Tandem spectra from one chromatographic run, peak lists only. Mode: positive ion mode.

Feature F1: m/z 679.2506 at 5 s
337.1046|542
338.1093|116
365.1361|999
366.1395|215

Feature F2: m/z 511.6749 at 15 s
203.0540|35
347.0963|36
365.1056|999
366.1096|138
367.1126|20

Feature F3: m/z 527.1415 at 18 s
126.0545|176
138.0552|295
183.0507|318
184.0540|167
186.0767|181
191.0373|309
192.0563|294
200.0439|352
203.0466|239
204.0885|279
245.0493|232
255.0695|174
256.0794|920
257.0772|178
263.0616|489
264.0700|999
265.0834|173
272.0675|335
273.0790|392
281.0699|321
305.0716|244
337.1057|283
346.1125|205
347.0969|469
349.1119|317
362.0968|211
365.1042|773
383.1061|235

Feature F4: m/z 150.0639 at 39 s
77.0404|107
78.0433|33
95.0503|425
105.0350|999
106.0370|74

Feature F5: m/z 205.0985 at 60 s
91.0534|78
105.0354|115
115.0553|99
117.0585|238
118.0667|929
119.0710|74
130.0643|237
131.0722|44
132.0815|280
142.0649|322
143.0731|447
144.0821|376
146.0613|999
159.0933|135
170.0632|182
171.0630|46
188.0730|95

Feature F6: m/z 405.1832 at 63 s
105.0334|40
143.1045|32
149.0616|58
177.0399|23
181.0556|73
199.0654|436
200.0650|28
205.0415|23
217.0768|999
218.0786|64
227.0623|80
235.0501|29
235.0864|345
245.0713|743
246.0747|63
263.0829|449
264.0851|33
341.1680|37

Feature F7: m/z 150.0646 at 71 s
77.0395|162
78.0434|28
95.0502|264
105.0358|999
106.0396|58

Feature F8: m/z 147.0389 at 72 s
77.0402|208
78.0427|42
95.0507|346
96.0561|41
105.0360|999
106.0498|40

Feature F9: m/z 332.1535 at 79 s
105.0346|211
106.0386|21
149.0611|999
150.0652|117
215.0259|24

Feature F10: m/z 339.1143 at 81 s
105.0349|434
149.0143|50
163.0783|358
215.0278|82
337.1082|999

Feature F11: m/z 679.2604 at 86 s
337.1093|486
338.1104|91
365.1409|999
366.1435|231
367.1453|32

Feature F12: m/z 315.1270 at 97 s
105.0349|373
106.0382|26
149.0618|999
150.0649|104
159.0674|46
216.1263|83

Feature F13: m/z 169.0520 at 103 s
68.9995|108
72.9372|33
81.0360|36
84.9607|158
102.9724|34
109.0299|41
111.0098|999
111.0439|34
112.0118|70
124.0177|56
126.0334|272
141.0577|179
154.0291|42

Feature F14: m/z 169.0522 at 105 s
68.9987|158
81.0355|67
84.9607|111
95.0511|31
96.0226|46
98.0393|44
102.9713|39
109.0302|45
109.0673|35
111.0092|999
111.0458|45
112.0126|93
124.0163|78
126.0327|259
127.0351|32
141.0574|410
142.0586|51

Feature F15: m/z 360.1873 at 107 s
105.0351|795
106.0353|61
163.0778|999
164.0836|107
181.0517|87
215.0261|51

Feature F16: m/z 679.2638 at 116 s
337.1112|577
338.1148|118
365.1432|999
366.1459|213
367.1469|29

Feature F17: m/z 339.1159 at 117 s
105.0357|328
163.0769|115
235.0485|45
337.1104|999
339.1164|45

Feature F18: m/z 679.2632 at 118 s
337.1101|468
338.1154|111
339.1195|22
365.0863|26
365.1419|999
366.1475|162
367.1443|56
467.1953|22

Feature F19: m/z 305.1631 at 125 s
105.0353|28
122.0395|32
137.0620|439
138.0659|62
153.0722|17
181.0689|22
209.0636|14
215.0063|11
241.0917|12
305.1626|999

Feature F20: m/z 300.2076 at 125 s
89.0620|200
122.0384|89
133.0875|145
137.0620|999
153.0744|70
233.0733|55
241.0930|50

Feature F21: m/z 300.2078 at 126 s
89.0626|301
122.0369|55
133.0878|199
137.0620|999
167.0750|39
177.1191|41
241.0890|61

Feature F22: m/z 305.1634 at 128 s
94.0444|6
122.0384|18
137.0621|263
138.0665|19
150.0681|6
150.9881|9
153.0751|13
181.0674|9
182.0726|9
198.0733|7
213.0951|15
241.0903|8
305.1633|999

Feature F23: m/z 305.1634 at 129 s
122.0386|27
137.0621|298
138.0655|25
153.0758|8
181.0668|17
213.0940|6
305.1631|999

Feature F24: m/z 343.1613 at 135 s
105.0360|782
106.0387|84
110.0403|35
125.0621|221
153.0581|668
154.0652|360
163.0789|999
164.0814|92
170.0608|81
185.0845|900
217.0455|32

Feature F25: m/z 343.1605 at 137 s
105.0359|955
106.0408|52
123.0452|36
125.0630|161
149.0641|31
153.0578|612
154.0662|291
163.0789|999
164.0806|93
170.0605|81
181.0548|55
185.0841|744
211.1525|35

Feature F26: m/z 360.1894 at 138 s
105.0355|699
106.0400|152
137.0610|50
153.0571|46
163.0792|999
164.0826|137
181.0551|242

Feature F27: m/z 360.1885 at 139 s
105.0362|517
153.0545|51
163.0790|999
164.0816|130
181.0526|463

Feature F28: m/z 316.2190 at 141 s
81.0726|31
84.0822|21
102.0937|389
103.0958|22
105.0360|402
106.0397|40
115.0414|37
123.1195|121
128.1098|45
149.0630|999
150.0667|114
316.2187|69

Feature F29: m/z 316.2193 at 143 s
81.0727|77
84.0832|60
102.0937|623
103.0979|36
105.0360|375
106.0402|20
115.0418|77
123.1196|214
124.1228|25
128.1106|77
149.0628|999
150.0673|106
316.2199|111

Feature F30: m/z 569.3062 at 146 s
86.0977|70
149.0617|40
164.1113|118
194.1247|57
196.1389|246
197.1420|56
210.1177|50
212.1324|81
229.1723|46
230.1440|66
245.1899|191
251.1290|51
323.2031|999
324.2064|162
325.2176|48
337.1115|159
338.1143|54
353.2139|212
365.1461|107
371.2271|249
389.2383|153
533.2809|77

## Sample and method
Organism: Homo sapiens
Acquired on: maXis
Preparation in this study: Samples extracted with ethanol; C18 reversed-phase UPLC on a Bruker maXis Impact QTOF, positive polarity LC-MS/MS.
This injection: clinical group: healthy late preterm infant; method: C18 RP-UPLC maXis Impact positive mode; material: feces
